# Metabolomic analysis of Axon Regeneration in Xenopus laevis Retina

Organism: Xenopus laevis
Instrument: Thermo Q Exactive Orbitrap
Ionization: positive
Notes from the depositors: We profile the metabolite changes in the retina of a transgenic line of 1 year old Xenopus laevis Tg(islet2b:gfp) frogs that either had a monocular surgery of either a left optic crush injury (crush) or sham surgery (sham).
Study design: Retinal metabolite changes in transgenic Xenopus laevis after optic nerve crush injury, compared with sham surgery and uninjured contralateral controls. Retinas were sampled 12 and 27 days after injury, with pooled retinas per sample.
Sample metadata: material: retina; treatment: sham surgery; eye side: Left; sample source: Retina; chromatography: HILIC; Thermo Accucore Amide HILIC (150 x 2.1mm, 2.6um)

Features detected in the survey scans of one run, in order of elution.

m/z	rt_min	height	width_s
586.4510	1.79	9.7e4	7
489.3176	1.79	9.5e4	4
144.1380	1.79	9.4e4	5
115.1230	1.79	9.4e4	4
196.1441	1.79	9.3e4	5
459.3070	1.79	9.3e4	4
713.4428	1.79	9.2e4	6
511.0844	1.79	9.1e4	4
503.3540	1.79	9.0e4	5
200.2005	1.79	8.9e4	5
272.2940	1.79	8.8e4	5
302.2835	1.79	8.8e4	7
575.4113	1.79	8.8e4	5
108.0576	1.79	8.8e4	3
445.3122	1.79	8.8e4	5
669.4165	1.79	8.7e4	7
91.0545	1.79	8.6e4	5
130.1589	1.81	7.2e5	6
520.3313	1.81	5.3e5	9
288.2889	1.81	3.4e5	6
182.1900	1.81	2.8e5	7
118.0863	1.81	2.7e5	6
393.2083	1.81	2.5e5	6
437.2345	1.81	2.4e5	9
421.3162	1.81	1.7e5	6
129.1021	1.81	1.7e5	6
212.1488	1.81	1.7e5	6
220.0898	1.81	1.7e5	5
127.1229	1.81	1.5e5	6
173.1070	1.81	1.4e5	6
123.0791	1.81	1.2e5	6
179.0634	1.81	1.1e5	6
604.3521	1.81	1.1e5	6
114.1044	1.81	9.7e4	6
434.3113	1.81	9.6e4	6
432.2371	1.81	9.6e4	6
325.1537	1.81	9.5e4	6
156.0418	1.81	8.6e4	6
168.1128	1.83	6.5e5	6
198.0973	1.83	5.0e5	5
180.0586	1.83	4.9e5	5
141.1020	1.83	3.8e5	6
182.1285	1.83	3.4e5	6
483.1642	1.83	3.2e5	5
527.3102	1.83	2.6e5	6
193.1332	1.83	2.3e5	5
460.2680	1.83	2.1e5	6
338.1487	1.83	1.9e5	5
123.0553	1.83	1.8e5	5
195.1223	1.83	1.4e5	6
240.1799	1.83	1.4e5	5
358.2577	1.83	1.4e5	6
301.0746	1.83	1.2e5	6
282.1903	1.83	1.1e5	7
219.0946	1.83	9.5e4	5
165.1383	1.83	9.5e4	6
327.1331	1.83	9.4e4	5
140.0679	1.83	8.5e4	5
105.1105	2.00	6.9e5	4
95.0607	2.00	2.0e5	4
550.2700	2.05	1.1e5	25
594.2961	2.12	9.9e4	25
79.9902	2.18	5.6e5	6
100.1124	2.28	9.1e5	4
273.1666	2.28	9.0e5	4
102.1281	2.28	9.0e5	4
214.1812	2.28	8.5e5	5
277.1134	2.28	8.4e5	4
118.1228	2.28	8.3e5	4
261.1303	2.28	7.7e5	4
180.0587	2.28	7.3e5	4
182.1285	2.28	7.2e5	4
324.1503	2.28	7.1e5	5
146.9801	2.28	7.1e5	4
305.1563	2.28	6.8e5	4
130.1590	2.28	6.8e5	4
296.2941	2.28	6.7e5	4
195.1489	2.28	6.7e5	5
75.1004	2.28	6.6e5	4
391.1922	2.28	6.6e5	5
118.0864	2.28	6.6e5	4
198.0973	2.28	6.4e5	5
153.1384	2.28	6.0e5	4
597.3386	2.28	5.8e5	4
188.1641	2.28	5.7e5	4
169.1333	2.28	5.5e5	4
641.3645	2.28	5.4e5	4
576.4091	2.28	5.4e5	4
228.2317	2.28	5.4e5	5
81.0453	2.28	5.4e5	3
116.1072	2.28	5.4e5	4
620.4351	2.28	5.3e5	4
312.2889	2.28	5.3e5	4
103.0951	2.28	5.0e5	5
488.3572	2.28	5.0e5	4
532.3829	2.28	5.0e5	4
178.1335	2.28	5.0e5	4
123.0791	2.28	5.0e5	3
527.3102	2.28	4.9e5	5
553.3123	2.28	4.9e5	4
